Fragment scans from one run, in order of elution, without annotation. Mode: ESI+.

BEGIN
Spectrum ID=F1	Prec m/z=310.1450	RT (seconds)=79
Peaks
peak 120.0809 / 276
peak 127.0379 / 91
peak 132.0809 / 232
peak 143.0598 / 79
peak 161.0719 / 94
peak 162.0872 / 87
peak 166.0876 / 379
peak 178.0864 / 261
peak 244.0938 / 117
peak 246.1123 / 150
peak 264.1230 / 721
peak 265.1248 / 157
peak 292.1174 / 999
peak 293.1230 / 152
END

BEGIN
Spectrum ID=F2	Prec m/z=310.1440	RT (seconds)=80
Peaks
peak 97.0297 / 68
peak 120.0818 / 193
peak 127.0369 / 79
peak 132.0825 / 183
peak 143.0547 / 82
peak 166.0869 / 312
peak 178.0871 / 131
peak 230.9110 / 79
peak 244.0953 / 155
peak 246.1082 / 119
peak 264.1237 / 699
peak 265.1301 / 141
peak 292.1174 / 999
peak 293.1199 / 206
END

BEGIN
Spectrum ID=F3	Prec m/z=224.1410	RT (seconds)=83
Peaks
peak 79.0546 / 51
peak 91.0559 / 28
peak 93.0707 / 265
peak 97.9689 / 124
peak 101.9507 / 70
peak 119.0513 / 80
peak 121.0655 / 316
peak 122.0672 / 30
peak 137.9677 / 46
peak 141.9596 / 81
peak 165.0553 / 999
peak 166.0556 / 197
peak 168.9520 / 34
peak 177.0505 / 50
END

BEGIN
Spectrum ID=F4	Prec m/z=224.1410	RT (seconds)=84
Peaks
peak 58.0650 / 31
peak 79.0535 / 83
peak 93.0708 / 305
peak 97.9684 / 77
peak 101.9487 / 50
peak 113.9635 / 32
peak 119.0508 / 43
peak 121.0660 / 236
peak 122.0689 / 38
peak 138.9724 / 29
peak 141.9595 / 66
peak 165.0555 / 999
peak 166.0567 / 87
peak 167.9156 / 30
END

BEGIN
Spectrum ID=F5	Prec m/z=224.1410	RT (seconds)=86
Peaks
peak 58.0652 / 44
peak 79.0553 / 67
peak 93.0704 / 308
peak 97.9683 / 85
peak 101.9495 / 61
peak 113.9654 / 31
peak 119.0512 / 56
peak 120.0829 / 25
peak 121.0663 / 289
peak 138.9749 / 29
peak 141.9324 / 31
peak 141.9600 / 43
peak 165.0558 / 999
peak 166.0597 / 110
END

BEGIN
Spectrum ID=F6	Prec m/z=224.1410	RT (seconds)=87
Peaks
peak 58.0654 / 57
peak 79.0545 / 65
peak 93.0709 / 273
peak 94.0730 / 36
peak 97.9429 / 31
peak 97.9691 / 103
peak 101.9521 / 68
peak 121.0656 / 285
peak 122.0670 / 30
peak 141.9556 / 38
peak 149.0210 / 44
peak 165.0549 / 999
peak 166.0447 / 36
peak 166.0586 / 105
END

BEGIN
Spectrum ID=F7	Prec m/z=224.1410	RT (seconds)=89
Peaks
peak 58.0650 / 48
peak 79.0556 / 68
peak 91.0541 / 52
peak 93.0698 / 294
peak 94.0725 / 43
peak 97.9687 / 148
peak 101.9496 / 54
peak 113.9642 / 33
peak 119.0487 / 79
peak 121.0659 / 242
peak 141.9354 / 33
peak 141.9593 / 65
peak 165.0553 / 999
peak 166.0588 / 126
END

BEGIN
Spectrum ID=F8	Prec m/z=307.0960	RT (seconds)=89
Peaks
peak 139.0395 / 999
peak 140.0435 / 94
peak 151.0414 / 53
peak 163.0404 / 99
peak 164.9992 / 69
peak 169.0505 / 39
peak 181.0507 / 118
peak 181.0738 / 67
peak 205.9880 / 110
peak 219.0185 / 63
peak 223.0603 / 34
peak 233.9841 / 86
peak 250.9845 / 57
peak 251.9936 / 360
END

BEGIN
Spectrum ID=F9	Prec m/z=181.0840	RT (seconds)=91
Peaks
peak 97.9693 / 139
peak 108.0563 / 142
peak 110.0720 / 162
peak 122.0581 / 50
peak 135.0672 / 181
peak 137.0831 / 437
peak 138.0668 / 618
peak 141.9592 / 59
peak 163.0618 / 999
peak 164.0639 / 104
END

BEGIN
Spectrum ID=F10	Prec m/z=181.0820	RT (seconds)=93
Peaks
peak 97.9690 / 999
peak 98.9730 / 95
peak 100.9318 / 83
peak 107.0502 / 98
peak 108.0565 / 109
peak 110.0707 / 85
peak 135.0452 / 182
peak 135.0677 / 146
peak 137.0826 / 310
peak 138.0673 / 438
peak 141.9588 / 453
peak 163.0397 / 815
peak 163.0624 / 641
peak 164.0455 / 112
END

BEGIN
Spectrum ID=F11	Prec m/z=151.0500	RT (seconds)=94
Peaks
peak 70.9424 / 34
peak 70.9582 / 47
peak 71.9520 / 25
peak 72.9374 / 518
peak 95.0510 / 43
peak 107.0502 / 23
peak 111.9700 / 59
peak 111.9872 / 26
peak 113.9647 / 999
peak 123.0458 / 188
peak 125.0587 / 13
peak 132.9420 / 20
peak 133.0295 / 93
peak 136.0396 / 37
END

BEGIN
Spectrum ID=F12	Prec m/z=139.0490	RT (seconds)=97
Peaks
peak 60.9857 / 146
peak 76.9983 / 149
peak 95.0474 / 150
peak 97.0292 / 116
peak 97.9691 / 127
peak 98.9606 / 999
peak 98.9851 / 545
peak 100.9562 / 398
peak 102.0135 / 930
peak 109.0723 / 147
peak 111.0440 / 467
peak 121.0281 / 260
peak 121.0752 / 325
peak 121.9724 / 156
END

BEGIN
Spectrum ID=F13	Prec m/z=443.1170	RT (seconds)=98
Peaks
peak 123.0447 / 104
peak 139.0392 / 999
peak 179.0356 / 124
peak 233.0448 / 199
peak 257.0441 / 207
peak 263.0525 / 82
peak 275.0558 / 619
peak 276.0554 / 92
peak 287.0547 / 978
peak 288.0565 / 205
peak 299.0554 / 582
peak 300.0593 / 111
peak 317.0651 / 358
peak 425.0862 / 387
END

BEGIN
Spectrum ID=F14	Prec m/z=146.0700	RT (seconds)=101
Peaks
peak 88.9843 / 31
peak 89.9411 / 78
peak 91.0543 / 188
peak 96.9604 / 158
peak 103.9557 / 54
peak 105.9578 / 42
peak 105.9815 / 29
peak 112.9553 / 120
peak 114.9857 / 53
peak 118.0666 / 999
peak 119.0476 / 74
peak 119.0678 / 121
peak 121.0304 / 56
peak 134.9219 / 48
END

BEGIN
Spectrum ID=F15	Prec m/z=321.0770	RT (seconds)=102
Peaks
peak 125.0239 / 148
peak 139.0396 / 999
peak 140.0432 / 77
peak 150.0313 / 52
peak 151.0396 / 131
peak 153.0194 / 78
peak 155.0342 / 123
peak 183.0290 / 223
peak 229.0504 / 86
peak 247.0611 / 67
peak 257.0456 / 134
peak 275.0545 / 264
peak 303.0499 / 150
peak 305.0671 / 138
END

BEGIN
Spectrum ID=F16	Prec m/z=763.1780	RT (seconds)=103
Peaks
peak 139.0397 / 999
peak 140.0427 / 109
peak 153.0191 / 464
peak 163.0402 / 607
peak 275.0556 / 271
peak 277.0717 / 229
peak 287.0557 / 156
peak 425.0869 / 379
peak 437.0861 / 232
peak 449.0870 / 263
peak 455.0984 / 202
peak 467.0966 / 353
peak 575.1194 / 230
peak 593.1288 / 131
END

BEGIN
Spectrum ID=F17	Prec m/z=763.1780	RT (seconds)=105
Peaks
peak 139.0400 / 999
peak 140.0448 / 104
peak 153.0189 / 417
peak 163.0389 / 568
peak 275.0575 / 347
peak 277.0705 / 142
peak 287.0547 / 194
peak 299.0561 / 110
peak 425.0887 / 530
peak 437.0892 / 315
peak 449.0851 / 254
peak 455.0982 / 167
peak 467.0954 / 335
peak 575.1205 / 292
END

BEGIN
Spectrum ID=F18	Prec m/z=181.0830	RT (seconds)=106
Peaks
peak 95.9749 / 90
peak 96.0557 / 74
peak 97.9692 / 999
peak 98.9611 / 57
peak 100.9327 / 79
peak 100.9599 / 41
peak 113.9632 / 69
peak 124.0506 / 858
peak 125.0537 / 83
peak 138.9997 / 55
peak 139.9928 / 42
peak 141.9587 / 450
peak 163.0636 / 49
peak 164.0676 / 40
END

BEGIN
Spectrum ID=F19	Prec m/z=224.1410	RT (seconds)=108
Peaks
peak 58.0628 / 25
peak 60.0812 / 51
peak 79.0539 / 74
peak 93.0704 / 268
peak 97.9696 / 166
peak 101.9503 / 62
peak 119.0504 / 28
peak 121.0658 / 316
peak 122.0683 / 33
peak 141.9530 / 40
peak 141.9606 / 94
peak 165.0551 / 999
peak 166.0580 / 138
peak 182.9601 / 29
END

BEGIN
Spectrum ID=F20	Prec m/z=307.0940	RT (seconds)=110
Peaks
peak 139.0386 / 999
peak 140.0448 / 103
peak 151.0377 / 147
peak 153.0215 / 77
peak 163.0401 / 133
peak 168.9200 / 37
peak 180.9526 / 40
peak 181.0441 / 78
peak 205.0489 / 66
peak 221.9864 / 130
peak 230.9169 / 85
peak 231.0733 / 51
peak 247.0587 / 82
peak 265.9688 / 82
END

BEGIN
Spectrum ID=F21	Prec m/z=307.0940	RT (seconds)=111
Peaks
peak 127.0389 / 42
peak 139.0399 / 999
peak 140.0445 / 161
peak 145.0481 / 56
peak 151.0426 / 83
peak 163.0372 / 84
peak 169.0691 / 235
peak 181.0480 / 57
peak 221.9798 / 42
peak 229.0484 / 38
peak 230.9072 / 40
peak 230.9205 / 51
peak 247.0593 / 48
peak 307.0944 / 168
END

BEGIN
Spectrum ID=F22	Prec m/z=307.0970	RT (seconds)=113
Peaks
peak 123.0446 / 13
peak 139.0399 / 999
peak 139.0721 / 19
peak 140.0430 / 85
peak 151.0397 / 62
peak 153.0553 / 13
peak 163.0398 / 103
peak 169.0498 / 41
peak 181.0502 / 101
peak 195.0652 / 28
peak 205.0500 / 13
peak 223.0606 / 36
peak 247.0601 / 17
peak 289.0692 / 16
END

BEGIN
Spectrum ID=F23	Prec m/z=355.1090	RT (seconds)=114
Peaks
peak 103.0694 / 132
peak 139.0408 / 999
peak 140.0421 / 154
peak 145.0486 / 190
peak 163.0405 / 123
peak 164.9788 / 116
peak 174.0591 / 199
peak 234.9672 / 207
peak 313.0924 / 134
peak 314.9948 / 151
peak 315.9811 / 172
peak 316.9732 / 155
peak 317.9820 / 940
peak 342.9861 / 129
END

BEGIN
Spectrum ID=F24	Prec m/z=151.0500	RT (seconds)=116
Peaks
peak 70.9401 / 25
peak 70.9583 / 24
peak 72.9377 / 430
peak 95.0510 / 40
peak 97.0638 / 21
peak 105.0335 / 38
peak 109.0332 / 21
peak 111.9677 / 50
peak 113.9639 / 999
peak 123.0443 / 583
peak 124.0479 / 55
peak 125.0611 / 22
peak 133.0289 / 254
peak 134.0321 / 40
END

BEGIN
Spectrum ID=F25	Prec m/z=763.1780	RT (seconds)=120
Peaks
peak 127.0400 / 102
peak 139.0402 / 239
peak 151.0394 / 197
peak 155.0348 / 204
peak 179.0349 / 131
peak 263.0555 / 153
peak 275.0553 / 147
peak 277.0710 / 161
peak 287.0552 / 539
peak 305.0659 / 999
peak 306.0685 / 174
peak 317.0661 / 228
peak 425.0865 / 285
peak 443.0972 / 323
END

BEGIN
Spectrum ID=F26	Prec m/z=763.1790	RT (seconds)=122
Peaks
peak 139.0393 / 233
peak 151.0401 / 234
peak 155.0343 / 217
peak 179.0340 / 121
peak 263.0554 / 143
peak 275.0545 / 154
peak 277.0705 / 189
peak 287.0550 / 557
peak 288.0586 / 107
peak 305.0658 / 999
peak 306.0689 / 169
peak 317.0654 / 226
peak 425.0872 / 392
peak 443.0965 / 395
END

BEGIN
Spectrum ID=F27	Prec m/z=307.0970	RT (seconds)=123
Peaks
peak 123.0438 / 21
peak 127.0354 / 17
peak 139.0400 / 999
peak 140.0443 / 95
peak 141.0474 / 20
peak 151.0401 / 87
peak 163.0405 / 104
peak 169.0508 / 26
peak 181.0505 / 112
peak 195.0628 / 23
peak 223.0591 / 53
peak 230.9127 / 12
peak 247.0587 / 24
peak 289.0743 / 30
END

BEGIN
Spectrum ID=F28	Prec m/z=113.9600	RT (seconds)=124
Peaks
peak 59.0737 / 318
peak 72.9363 / 616
peak 73.9395 / 114
peak 74.0974 / 75
peak 74.9608 / 78
peak 77.0385 / 999
peak 84.0411 / 88
peak 85.0556 / 51
peak 89.0400 / 65
peak 103.0550 / 52
END

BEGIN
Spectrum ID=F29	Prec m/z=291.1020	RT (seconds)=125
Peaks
peak 123.0448 / 441
peak 124.0481 / 35
peak 139.0399 / 999
peak 139.0736 / 32
peak 140.0430 / 82
peak 147.0448 / 167
peak 150.1113 / 33
peak 151.0393 / 30
peak 163.0396 / 25
peak 165.0553 / 216
peak 169.0502 / 30
peak 207.0658 / 154
peak 249.0758 / 28
peak 273.0762 / 27
END

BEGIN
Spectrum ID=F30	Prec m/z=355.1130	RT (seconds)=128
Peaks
peak 112.0708 / 339
peak 123.0434 / 999
peak 151.0355 / 315
peak 153.0148 / 641
peak 191.0315 / 327
peak 198.0161 / 436
peak 232.0079 / 402
peak 237.0311 / 352
peak 247.0629 / 300
peak 258.0367 / 326
peak 258.0521 / 341
peak 311.0558 / 537
peak 315.9686 / 354
peak 341.0630 / 300
END

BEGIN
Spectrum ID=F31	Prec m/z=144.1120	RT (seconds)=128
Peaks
peak 71.0498 / 217
peak 84.0449 / 246
peak 84.0813 / 224
peak 84.9599 / 22
peak 91.0548 / 39
peak 99.0449 / 21
peak 102.0140 / 110
peak 103.9553 / 76
peak 105.9542 / 28
peak 112.0766 / 999
peak 113.0782 / 75
peak 114.0800 / 20
peak 117.0721 / 21
peak 119.0504 / 106
END

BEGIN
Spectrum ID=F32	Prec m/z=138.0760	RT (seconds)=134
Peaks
peak 65.0377 / 38
peak 69.0447 / 143
peak 83.0609 / 289
peak 97.0395 / 40
peak 97.9701 / 46
peak 98.9618 / 177
peak 98.9852 / 66
peak 100.9579 / 40
peak 109.0405 / 126
peak 110.0717 / 999
peak 111.0445 / 44
peak 121.0287 / 47
peak 122.0226 / 56
peak 123.0435 / 206
END

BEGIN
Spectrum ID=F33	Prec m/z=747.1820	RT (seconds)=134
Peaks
peak 139.0398 / 467
peak 151.0400 / 354
peak 247.0607 / 281
peak 275.0549 / 366
peak 277.0705 / 204
peak 287.0553 / 695
peak 289.0708 / 999
peak 301.0695 / 237
peak 305.0663 / 945
peak 317.0651 / 206
peak 409.0918 / 299
peak 425.0882 / 352
peak 427.1017 / 264
peak 443.0966 / 385
END

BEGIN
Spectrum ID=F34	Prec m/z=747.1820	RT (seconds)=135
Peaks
peak 123.0442 / 226
peak 127.0393 / 267
peak 139.0399 / 284
peak 151.0397 / 236
peak 179.0347 / 196
peak 275.0547 / 378
peak 287.0555 / 873
peak 289.0695 / 374
peak 305.0655 / 999
peak 306.0692 / 196
peak 317.0658 / 364
peak 409.0907 / 248
peak 425.0862 / 423
peak 443.0968 / 472
END

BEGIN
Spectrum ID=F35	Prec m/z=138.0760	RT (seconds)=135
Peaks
peak 69.0468 / 139
peak 80.9488 / 56
peak 83.0616 / 225
peak 96.9620 / 139
peak 97.9699 / 60
peak 98.9622 / 594
peak 98.9841 / 142
peak 100.9576 / 138
peak 109.0413 / 86
peak 110.0717 / 999
peak 111.0450 / 135
peak 121.0267 / 62
peak 122.0371 / 142
peak 123.0426 / 212
END

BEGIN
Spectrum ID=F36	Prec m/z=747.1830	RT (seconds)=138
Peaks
peak 127.0407 / 317
peak 139.0401 / 607
peak 151.0402 / 320
peak 153.0194 / 252
peak 179.0343 / 263
peak 275.0578 / 403
peak 287.0546 / 999
peak 289.0720 / 301
peak 305.0653 / 961
peak 317.0651 / 424
peak 409.0934 / 354
peak 425.0881 / 537
peak 426.0886 / 287
peak 443.0984 / 563
END

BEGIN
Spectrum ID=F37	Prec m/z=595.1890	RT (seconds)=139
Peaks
peak 313.0700 / 244
peak 379.0803 / 265
peak 409.0916 / 363
peak 427.1019 / 310
peak 433.1130 / 611
peak 457.1123 / 999
peak 458.1143 / 278
peak 475.1234 / 353
peak 481.1124 / 263
peak 511.1258 / 321
peak 523.1236 / 280
peak 541.1349 / 456
peak 559.1472 / 416
peak 577.1550 / 322
END

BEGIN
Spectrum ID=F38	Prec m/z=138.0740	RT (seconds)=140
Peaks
peak 69.0433 / 142
peak 80.9737 / 120
peak 83.0588 / 299
peak 96.9618 / 165
peak 98.9613 / 999
peak 98.9858 / 302
peak 100.9574 / 305
peak 109.0393 / 173
peak 110.0715 / 981
peak 111.0450 / 330
peak 111.0714 / 205
peak 121.0281 / 308
peak 122.0361 / 139
peak 123.0444 / 146
END

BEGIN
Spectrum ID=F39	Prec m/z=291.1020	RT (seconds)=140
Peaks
peak 123.0446 / 431
peak 124.0478 / 42
peak 139.0397 / 999
peak 140.0430 / 84
peak 147.0446 / 150
peak 151.0405 / 49
peak 163.0395 / 30
peak 165.0553 / 204
peak 166.0590 / 25
peak 169.0513 / 30
peak 179.0714 / 29
peak 207.0660 / 145
peak 231.0648 / 31
peak 273.0767 / 37
END

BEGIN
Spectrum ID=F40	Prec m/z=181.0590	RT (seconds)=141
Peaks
peak 95.9750 / 79
peak 97.9695 / 999
peak 98.9641 / 125
peak 100.9310 / 100
peak 100.9583 / 33
peak 113.9659 / 85
peak 139.0031 / 30
peak 139.0369 / 43
peak 139.9645 / 25
peak 140.9606 / 56
peak 141.9592 / 369
peak 153.0540 / 25
peak 163.0394 / 54
peak 165.0174 / 42
END

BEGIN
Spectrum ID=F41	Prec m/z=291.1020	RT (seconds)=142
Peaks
peak 123.0449 / 447
peak 124.0483 / 37
peak 139.0400 / 999
peak 139.0749 / 50
peak 140.0431 / 77
peak 147.0448 / 159
peak 151.0396 / 30
peak 163.0396 / 24
peak 165.0555 / 202
peak 166.0588 / 22
peak 169.0500 / 27
peak 207.0658 / 147
peak 249.0759 / 26
peak 273.0758 / 26
END

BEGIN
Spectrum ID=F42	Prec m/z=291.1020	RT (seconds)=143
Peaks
peak 123.0446 / 437
peak 124.0482 / 37
peak 139.0398 / 999
peak 140.0430 / 92
peak 147.0446 / 171
peak 151.0398 / 34
peak 161.0607 / 26
peak 163.0393 / 28
peak 165.0552 / 205
peak 169.0499 / 31
peak 179.0702 / 27
peak 207.0652 / 145
peak 249.0755 / 32
peak 273.0758 / 30
END

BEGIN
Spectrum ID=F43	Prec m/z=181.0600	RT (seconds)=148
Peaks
peak 95.9744 / 77
peak 97.9693 / 999
peak 98.9633 / 229
peak 100.9330 / 67
peak 100.9573 / 38
peak 101.9498 / 46
peak 113.9637 / 68
peak 135.0443 / 48
peak 139.9861 / 55
peak 140.9644 / 51
peak 141.9590 / 295
peak 163.0392 / 79
peak 163.1169 / 41
peak 165.0200 / 207
END

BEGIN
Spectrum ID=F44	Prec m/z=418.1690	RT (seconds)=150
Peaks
peak 139.0401 / 39
peak 177.0545 / 47
peak 205.0506 / 178
peak 229.0500 / 31
peak 250.1078 / 999
peak 251.1111 / 160
peak 262.1074 / 147
peak 263.1122 / 28
peak 274.1079 / 57
peak 327.0866 / 84
peak 328.0907 / 23
peak 355.0826 / 54
peak 400.1389 / 211
peak 401.1422 / 48
END

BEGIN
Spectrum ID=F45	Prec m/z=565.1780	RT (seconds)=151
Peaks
peak 379.0816 / 320
peak 409.0923 / 708
peak 427.1027 / 999
peak 428.1055 / 254
peak 445.1100 / 285
peak 457.1107 / 269
peak 469.1131 / 244
peak 481.1129 / 426
peak 493.1133 / 247
peak 499.1245 / 410
peak 511.1236 / 796
peak 512.1273 / 234
peak 529.1343 / 660
peak 547.1449 / 522
END

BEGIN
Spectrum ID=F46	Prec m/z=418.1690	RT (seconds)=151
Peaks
peak 139.0396 / 32
peak 177.0544 / 28
peak 205.0503 / 159
peak 206.0539 / 20
peak 229.0505 / 21
peak 250.1074 / 999
peak 251.1111 / 148
peak 262.1082 / 109
peak 263.1122 / 19
peak 274.1081 / 31
peak 327.0877 / 52
peak 355.0791 / 35
peak 400.1387 / 147
peak 401.1411 / 31
END

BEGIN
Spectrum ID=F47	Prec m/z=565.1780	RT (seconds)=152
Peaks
peak 379.0821 / 261
peak 391.0816 / 182
peak 409.0925 / 701
peak 410.0945 / 170
peak 427.1025 / 999
peak 428.1064 / 251
peak 481.1136 / 328
peak 493.1134 / 136
peak 499.1241 / 327
peak 511.1239 / 713
peak 512.1272 / 220
peak 529.1351 / 537
peak 530.1364 / 165
peak 547.1451 / 337
END

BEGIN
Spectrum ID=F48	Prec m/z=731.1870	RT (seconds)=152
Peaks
peak 123.0439 / 326
peak 127.0392 / 465
peak 139.0397 / 315
peak 163.0391 / 248
peak 247.0600 / 358
peak 271.0598 / 284
peak 275.0551 / 313
peak 287.0544 / 287
peak 289.0709 / 999
peak 290.0730 / 189
peak 301.0712 / 368
peak 409.0911 / 802
peak 427.1012 / 335
peak 579.1129 / 205
END

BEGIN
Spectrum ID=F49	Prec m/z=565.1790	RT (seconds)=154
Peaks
peak 379.0812 / 333
peak 397.0898 / 313
peak 409.0936 / 777
peak 427.1027 / 999
peak 428.1069 / 250
peak 445.1125 / 226
peak 457.1123 / 230
peak 469.1150 / 240
peak 481.1127 / 393
peak 493.1125 / 271
peak 499.1210 / 363
peak 511.1233 / 734
peak 529.1343 / 618
peak 547.1447 / 471
END

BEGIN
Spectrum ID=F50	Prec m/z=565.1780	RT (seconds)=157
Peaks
peak 379.0815 / 557
peak 397.0913 / 731
peak 409.0918 / 602
peak 427.1032 / 614
peak 445.1115 / 674
peak 451.0999 / 475
peak 457.1125 / 841
peak 469.1132 / 796
peak 481.1128 / 603
peak 493.1126 / 529
peak 499.1234 / 525
peak 511.1230 / 882
peak 529.1344 / 999
peak 547.1451 / 865
END

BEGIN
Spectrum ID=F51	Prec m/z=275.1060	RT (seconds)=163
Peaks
peak 107.0497 / 224
peak 108.0526 / 24
peak 125.0233 / 59
peak 139.0397 / 999
peak 140.0425 / 94
peak 145.0651 / 31
peak 149.0604 / 261
peak 150.0633 / 24
peak 163.0394 / 25
peak 169.0515 / 35
peak 173.0606 / 18
peak 191.0715 / 166
peak 233.0815 / 28
peak 257.0841 / 19
END

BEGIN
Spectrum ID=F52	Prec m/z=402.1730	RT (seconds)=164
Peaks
peak 123.0452 / 53
peak 177.0567 / 46
peak 205.0493 / 166
peak 229.0497 / 49
peak 250.1076 / 999
peak 251.1108 / 136
peak 262.1079 / 221
peak 263.1090 / 36
peak 274.1061 / 102
peak 311.0929 / 111
peak 339.0872 / 75
peak 357.0934 / 30
peak 384.1444 / 247
peak 385.1461 / 55
END

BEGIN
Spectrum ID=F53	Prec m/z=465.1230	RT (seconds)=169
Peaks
peak 127.0406 / 26
peak 139.0387 / 35
peak 149.0601 / 25
peak 153.0180 / 147
peak 163.0336 / 27
peak 163.0445 / 31
peak 207.1019 / 36
peak 289.0666 / 83
peak 290.0778 / 43
peak 303.0505 / 999
peak 304.0563 / 174
peak 305.0634 / 105
peak 317.1024 / 39
peak 319.0854 / 35
END

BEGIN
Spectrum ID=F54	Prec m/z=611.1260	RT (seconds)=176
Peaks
peak 123.0420 / 46
peak 139.0404 / 360
peak 151.0405 / 44
peak 153.0183 / 227
peak 179.0358 / 43
peak 195.0836 / 60
peak 289.0715 / 237
peak 290.0765 / 84
peak 291.0487 / 80
peak 291.0629 / 46
peak 303.0496 / 999
peak 304.0534 / 180
peak 443.1315 / 65
peak 465.0996 / 42
END

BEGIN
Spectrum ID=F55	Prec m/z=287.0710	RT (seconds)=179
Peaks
peak 121.0284 / 88
peak 123.0440 / 51
peak 139.0396 / 999
peak 140.0416 / 85
peak 151.0396 / 61
peak 153.0195 / 104
peak 158.0830 / 174
peak 163.0398 / 164
peak 179.0690 / 42
peak 196.1342 / 126
peak 197.1369 / 35
peak 205.0485 / 101
peak 241.0485 / 34
peak 242.1401 / 64
END

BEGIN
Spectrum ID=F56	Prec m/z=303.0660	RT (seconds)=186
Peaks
peak 123.0410 / 286
peak 139.0388 / 999
peak 149.0219 / 297
peak 151.0365 / 374
peak 153.0184 / 557
peak 163.0391 / 321
peak 165.0185 / 336
peak 229.0498 / 345
peak 246.0835 / 361
peak 259.0607 / 676
peak 287.0576 / 264
peak 288.1244 / 277
END

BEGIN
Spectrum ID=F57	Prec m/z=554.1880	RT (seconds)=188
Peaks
peak 123.0443 / 26
peak 139.0424 / 24
peak 205.0476 / 68
peak 206.0562 / 32
peak 250.1068 / 999
peak 251.0970 / 38
peak 251.1120 / 167
peak 262.1053 / 188
peak 263.1100 / 21
peak 264.0828 / 26
peak 273.0749 / 20
peak 384.1467 / 136
peak 385.1465 / 38
peak 397.1839 / 22
END

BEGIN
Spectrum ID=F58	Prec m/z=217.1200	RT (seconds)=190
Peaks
peak 83.0497 / 100
peak 89.0602 / 47
peak 101.0603 / 109
peak 111.0446 / 527
peak 112.0479 / 33
peak 127.0770 / 54
peak 129.0558 / 31
peak 155.0707 / 999
peak 156.0750 / 102
peak 173.0809 / 670
peak 174.0844 / 59
peak 177.0915 / 112
peak 189.0922 / 34
peak 199.0969 / 87
END

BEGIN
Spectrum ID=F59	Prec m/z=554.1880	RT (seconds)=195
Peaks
peak 205.0498 / 86
peak 250.1071 / 999
peak 251.1110 / 158
peak 252.1119 / 12
peak 262.1081 / 179
peak 263.1111 / 43
peak 311.0880 / 17
peak 339.0888 / 16
peak 384.1429 / 142
peak 385.1479 / 51
peak 402.1490 / 16
peak 515.0322 / 13
peak 539.1775 / 11
END

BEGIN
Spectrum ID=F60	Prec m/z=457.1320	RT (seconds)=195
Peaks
peak 123.0445 / 999
peak 124.0481 / 75
peak 139.0400 / 680
peak 140.0427 / 51
peak 147.0442 / 19
peak 151.0388 / 165
peak 165.0533 / 13
peak 167.0344 / 533
peak 168.0385 / 57
peak 189.0558 / 12
peak 255.0639 / 12
peak 273.0757 / 147
peak 274.0775 / 26
peak 291.0862 / 37
END

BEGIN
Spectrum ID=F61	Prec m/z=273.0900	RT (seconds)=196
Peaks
peak 107.0503 / 98
peak 123.0443 / 999
peak 124.0494 / 89
peak 135.0444 / 115
peak 139.0396 / 287
peak 147.0448 / 110
peak 149.0597 / 75
peak 153.0177 / 66
peak 163.0395 / 225
peak 175.1082 / 57
peak 189.0561 / 58
peak 191.0714 / 79
peak 193.9262 / 57
peak 245.0791 / 46
END

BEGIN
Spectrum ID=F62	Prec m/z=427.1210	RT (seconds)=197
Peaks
peak 107.0498 / 999
peak 108.0530 / 72
peak 139.0397 / 816
peak 140.0424 / 83
peak 149.0604 / 77
peak 151.0383 / 47
peak 153.0181 / 342
peak 154.0214 / 27
peak 167.0351 / 30
peak 239.0715 / 20
peak 247.0611 / 34
peak 257.0806 / 106
peak 275.0903 / 243
peak 276.0937 / 33
END

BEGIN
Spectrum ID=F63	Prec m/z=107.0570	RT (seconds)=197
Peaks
peak 63.9310 / 119
peak 66.0354 / 104
peak 67.0509 / 316
peak 68.9886 / 204
peak 72.9369 / 118
peak 77.0381 / 308
peak 79.0504 / 999
peak 80.0831 / 131
peak 82.0556 / 208
peak 83.0581 / 123
peak 91.0565 / 165
peak 95.0754 / 158
END

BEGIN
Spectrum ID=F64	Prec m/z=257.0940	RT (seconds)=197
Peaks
peak 107.0500 / 214
peak 108.0556 / 20
peak 118.9216 / 27
peak 131.0456 / 23
peak 136.9326 / 168
peak 173.9986 / 19
peak 176.9651 / 28
peak 198.0791 / 36
peak 198.9593 / 29
peak 216.9865 / 17
peak 219.0989 / 999
peak 220.1022 / 127
peak 235.0656 / 20
peak 255.0677 / 30
END

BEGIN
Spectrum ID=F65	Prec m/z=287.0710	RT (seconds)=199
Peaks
peak 111.0076 / 61
peak 123.0455 / 81
peak 139.0401 / 999
peak 140.0416 / 65
peak 147.0419 / 77
peak 151.0390 / 128
peak 153.0173 / 109
peak 163.0407 / 281
peak 179.0683 / 48
peak 202.9910 / 58
peak 205.0500 / 140
peak 231.0658 / 67
peak 241.0459 / 37
peak 247.0572 / 41
END

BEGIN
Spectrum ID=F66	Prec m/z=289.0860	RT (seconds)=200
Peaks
peak 111.0038 / 39
peak 123.0440 / 83
peak 139.0397 / 999
peak 140.0435 / 64
peak 147.0425 / 42
peak 151.0411 / 75
peak 153.0202 / 45
peak 163.0399 / 212
peak 165.9121 / 29
peak 180.0699 / 43
peak 205.0493 / 157
peak 233.0805 / 31
peak 249.0504 / 28
peak 271.0631 / 49
END

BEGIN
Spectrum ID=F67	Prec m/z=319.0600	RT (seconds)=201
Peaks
peak 137.0584 / 263
peak 139.0383 / 555
peak 151.0408 / 930
peak 160.9844 / 299
peak 171.0085 / 357
peak 173.0263 / 621
peak 175.0347 / 268
peak 181.0518 / 274
peak 217.0545 / 999
peak 236.0670 / 264
peak 238.0534 / 315
peak 263.0518 / 281
peak 275.0564 / 308
peak 279.0227 / 233
END

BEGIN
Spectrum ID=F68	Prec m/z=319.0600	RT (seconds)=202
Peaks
peak 123.0458 / 125
peak 137.0569 / 28
peak 139.0401 / 40
peak 147.0446 / 188
peak 149.0600 / 27
peak 163.0826 / 27
peak 165.0555 / 155
peak 167.0341 / 999
peak 168.0359 / 58
peak 179.0326 / 57
peak 197.0394 / 60
peak 291.0958 / 28
peak 296.9887 / 30
peak 301.0645 / 29
END

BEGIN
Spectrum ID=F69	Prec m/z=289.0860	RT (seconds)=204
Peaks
peak 123.0424 / 54
peak 139.0397 / 999
peak 140.0431 / 58
peak 151.0414 / 79
peak 153.0217 / 39
peak 163.0383 / 168
peak 165.0553 / 41
peak 179.0734 / 66
peak 205.0461 / 66
peak 245.1610 / 45
peak 247.0618 / 41
peak 249.0471 / 70
peak 251.0442 / 45
peak 272.0584 / 36
END

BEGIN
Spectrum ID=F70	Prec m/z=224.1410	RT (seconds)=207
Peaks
peak 60.0815 / 37
peak 79.0546 / 91
peak 91.0540 / 25
peak 93.0694 / 335
peak 94.0751 / 32
peak 97.9694 / 79
peak 101.9505 / 99
peak 119.0516 / 54
peak 121.0648 / 272
peak 122.0667 / 32
peak 141.9603 / 62
peak 165.0553 / 999
peak 166.0578 / 103
peak 182.9618 / 31
END

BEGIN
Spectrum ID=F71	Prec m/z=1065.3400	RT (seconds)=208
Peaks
peak 85.0290 / 50
peak 127.0398 / 42
peak 129.0550 / 41
peak 145.0504 / 109
peak 147.0447 / 335
peak 147.0660 / 41
peak 163.0608 / 67
peak 291.0871 / 116
peak 303.0499 / 134
peak 309.0970 / 999
peak 310.1001 / 170
peak 449.1089 / 425
peak 450.1127 / 101
peak 455.1540 / 101
END

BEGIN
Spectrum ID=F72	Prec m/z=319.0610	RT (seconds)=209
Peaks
peak 139.0368 / 501
peak 145.0300 / 254
peak 149.9729 / 224
peak 163.0701 / 178
peak 177.0556 / 999
peak 189.0279 / 204
peak 198.0837 / 244
peak 233.0085 / 351
peak 233.0210 / 196
peak 273.0418 / 168
peak 280.9841 / 185
peak 289.0782 / 237
peak 301.0007 / 311
peak 304.7987 / 233
END

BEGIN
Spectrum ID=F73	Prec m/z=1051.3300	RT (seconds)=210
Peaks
peak 85.0289 / 51
peak 145.0504 / 83
peak 147.0452 / 397
peak 148.0480 / 45
peak 163.0614 / 42
peak 279.0865 / 82
peak 291.0868 / 78
peak 303.0503 / 434
peak 304.0546 / 67
peak 309.0971 / 999
peak 310.1008 / 179
peak 441.1397 / 147
peak 442.1421 / 42
peak 455.1552 / 60
END

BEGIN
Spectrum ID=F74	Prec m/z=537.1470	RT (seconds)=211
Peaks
peak 71.0494 / 111
peak 137.0615 / 258
peak 139.0401 / 85
peak 147.0450 / 778
peak 303.0469 / 212
peak 313.0747 / 488
peak 340.9959 / 89
peak 367.1579 / 106
peak 389.0557 / 250
peak 389.0754 / 195
peak 401.0233 / 105
peak 464.0981 / 999
peak 465.0988 / 255
peak 521.2178 / 96
END

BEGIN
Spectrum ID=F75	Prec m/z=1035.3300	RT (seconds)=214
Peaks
peak 73.0256 / 54
peak 85.0193 / 61
peak 129.0524 / 90
peak 147.0451 / 435
peak 291.0869 / 72
peak 293.0938 / 73
peak 303.0523 / 165
peak 309.0985 / 999
peak 310.0820 / 56
peak 310.1043 / 69
peak 441.1400 / 128
peak 449.1053 / 271
peak 450.1164 / 114
peak 587.1987 / 58
END

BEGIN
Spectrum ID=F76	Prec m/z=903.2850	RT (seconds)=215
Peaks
peak 85.0290 / 86
peak 129.0550 / 121
peak 147.0452 / 696
peak 148.0487 / 68
peak 291.0862 / 164
peak 293.1014 / 49
peak 303.0498 / 205
peak 304.0525 / 34
peak 309.0974 / 999
peak 310.1004 / 183
peak 449.1083 / 432
peak 450.1114 / 112
peak 455.1548 / 131
peak 456.1593 / 34
END

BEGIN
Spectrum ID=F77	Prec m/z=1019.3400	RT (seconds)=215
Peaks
peak 85.0288 / 44
peak 129.0553 / 60
peak 147.0451 / 559
peak 148.0481 / 52
peak 279.0878 / 86
peak 287.0547 / 98
peak 291.0867 / 96
peak 309.0971 / 999
peak 310.1006 / 170
peak 433.1136 / 504
peak 434.1166 / 129
peak 441.1398 / 108
peak 455.1555 / 58
peak 587.1974 / 44
END

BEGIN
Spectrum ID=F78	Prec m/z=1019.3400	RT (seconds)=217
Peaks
peak 129.0556 / 69
peak 147.0444 / 496
peak 148.0480 / 55
peak 165.0557 / 41
peak 279.0880 / 108
peak 287.0543 / 105
peak 291.0856 / 108
peak 293.0988 / 44
peak 309.0971 / 999
peak 310.1002 / 171
peak 433.1128 / 489
peak 434.1169 / 130
peak 441.1393 / 84
peak 455.1528 / 46
END

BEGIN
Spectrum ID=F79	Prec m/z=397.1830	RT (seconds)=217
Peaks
peak 137.0604 / 495
peak 151.0752 / 92
peak 213.0904 / 183
peak 243.1017 / 275
peak 273.1118 / 999
peak 274.1144 / 186
peak 308.1047 / 77
peak 335.1246 / 97
peak 351.1231 / 342
peak 354.1471 / 405
peak 355.1544 / 112
peak 367.1466 / 94
peak 379.1545 / 278
peak 380.1566 / 86
END

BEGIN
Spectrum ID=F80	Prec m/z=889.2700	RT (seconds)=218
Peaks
peak 85.0289 / 71
peak 129.0553 / 122
peak 147.0446 / 699
peak 147.0663 / 68
peak 148.0482 / 77
peak 165.0559 / 74
peak 279.0861 / 102
peak 291.0844 / 143
peak 303.0494 / 549
peak 304.0510 / 88
peak 309.0968 / 999
peak 310.1010 / 244
peak 441.1381 / 117
peak 455.1561 / 56
END

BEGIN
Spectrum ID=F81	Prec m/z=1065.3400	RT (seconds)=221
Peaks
peak 85.0283 / 93
peak 145.0505 / 150
peak 147.0450 / 579
peak 147.0658 / 57
peak 163.0621 / 71
peak 291.0854 / 113
peak 293.1015 / 74
peak 303.0495 / 246
peak 304.0525 / 54
peak 309.0977 / 999
peak 310.1003 / 181
peak 449.1082 / 579
peak 450.1113 / 165
peak 455.1549 / 95
END

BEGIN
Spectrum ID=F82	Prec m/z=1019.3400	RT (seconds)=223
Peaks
peak 85.0281 / 66
peak 129.0563 / 96
peak 147.0443 / 936
peak 148.0479 / 116
peak 165.0547 / 68
peak 279.0851 / 108
peak 287.0554 / 212
peak 291.0866 / 137
peak 293.1004 / 61
peak 309.0969 / 918
peak 310.0996 / 166
peak 433.1130 / 999
peak 434.1170 / 219
peak 455.1542 / 56
END

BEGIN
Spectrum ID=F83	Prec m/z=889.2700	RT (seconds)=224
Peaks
peak 85.0293 / 70
peak 129.0548 / 98
peak 147.0448 / 999
peak 147.0673 / 84
peak 148.0479 / 96
peak 165.0566 / 70
peak 279.0883 / 117
peak 291.0876 / 98
peak 293.1006 / 77
peak 303.0500 / 764
peak 304.0518 / 141
peak 309.0973 / 802
peak 310.1030 / 130
peak 611.1401 / 102
END

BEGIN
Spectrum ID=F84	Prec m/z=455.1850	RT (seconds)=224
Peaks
peak 85.0281 / 53
peak 121.1022 / 106
peak 129.0532 / 40
peak 139.0394 / 999
peak 140.0422 / 69
peak 147.0454 / 142
peak 151.0396 / 102
peak 153.0189 / 124
peak 163.0406 / 85
peak 205.0503 / 62
peak 231.1036 / 70
peak 287.0560 / 37
peak 289.0711 / 900
peak 290.0734 / 133
END

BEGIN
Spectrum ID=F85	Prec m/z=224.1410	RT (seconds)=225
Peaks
peak 58.0639 / 47
peak 79.0541 / 63
peak 93.0704 / 338
peak 94.0739 / 41
peak 97.9693 / 158
peak 101.9498 / 161
peak 113.9641 / 34
peak 119.0482 / 46
peak 121.0657 / 270
peak 141.9357 / 59
peak 141.9597 / 121
peak 165.0549 / 999
peak 166.0576 / 154
peak 182.9608 / 27
END

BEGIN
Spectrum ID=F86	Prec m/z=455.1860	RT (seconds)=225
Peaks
peak 85.0293 / 47
peak 129.0539 / 69
peak 139.0397 / 910
peak 147.0447 / 187
peak 151.0405 / 94
peak 153.0183 / 999
peak 154.0238 / 61
peak 163.0375 / 101
peak 287.0596 / 50
peak 289.0712 / 384
peak 290.0666 / 52
peak 290.0799 / 60
peak 414.2696 / 50
peak 455.1917 / 100
END

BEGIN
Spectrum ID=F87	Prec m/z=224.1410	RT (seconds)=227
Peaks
peak 58.0648 / 26
peak 79.0549 / 69
peak 93.0704 / 299
peak 94.0738 / 37
peak 97.9693 / 66
peak 99.9704 / 20
peak 101.9485 / 107
peak 119.0495 / 42
peak 121.0658 / 247
peak 138.9725 / 36
peak 141.9599 / 61
peak 142.9777 / 18
peak 165.0551 / 999
peak 166.0578 / 89
END

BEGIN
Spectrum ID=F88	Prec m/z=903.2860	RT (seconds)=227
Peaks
peak 85.0289 / 125
peak 129.0554 / 169
peak 147.0449 / 999
peak 148.0482 / 92
peak 165.0542 / 48
peak 291.0871 / 169
peak 293.1015 / 55
peak 303.0500 / 315
peak 304.0539 / 57
peak 309.0972 / 821
peak 310.1008 / 136
peak 449.1081 / 679
peak 450.1113 / 144
peak 455.1544 / 85
END

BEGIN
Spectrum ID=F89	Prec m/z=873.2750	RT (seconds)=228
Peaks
peak 85.0281 / 67
peak 129.0554 / 89
peak 147.0446 / 784
peak 148.0480 / 78
peak 165.0563 / 58
peak 261.0756 / 37
peak 279.0862 / 103
peak 287.0550 / 601
peak 288.0568 / 98
peak 291.0859 / 131
peak 293.1020 / 43
peak 309.0969 / 999
peak 310.1003 / 156
peak 441.1381 / 82
END

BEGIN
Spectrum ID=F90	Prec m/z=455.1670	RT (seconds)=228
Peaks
peak 71.0493 / 65
peak 85.0293 / 151
peak 129.0554 / 68
peak 139.0397 / 252
peak 147.0440 / 999
peak 148.0492 / 65
peak 153.0194 / 83
peak 287.0541 / 106
peak 289.0677 / 74
peak 325.0020 / 263
peak 329.0516 / 217
peak 383.0763 / 62
peak 385.0230 / 157
peak 389.0692 / 133
END

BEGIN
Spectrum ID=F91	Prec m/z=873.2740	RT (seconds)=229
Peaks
peak 85.0286 / 57
peak 129.0549 / 100
peak 147.0447 / 833
peak 148.0470 / 66
peak 165.0543 / 51
peak 279.0863 / 111
peak 287.0552 / 601
peak 288.0569 / 78
peak 291.0849 / 121
peak 293.0995 / 35
peak 309.0966 / 999
peak 310.1013 / 158
peak 441.1348 / 56
peak 455.1492 / 44
END

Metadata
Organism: Camellia sinensis
Material: green tea
Study: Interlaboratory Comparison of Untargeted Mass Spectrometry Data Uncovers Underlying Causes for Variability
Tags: natural products, green tea, comparison
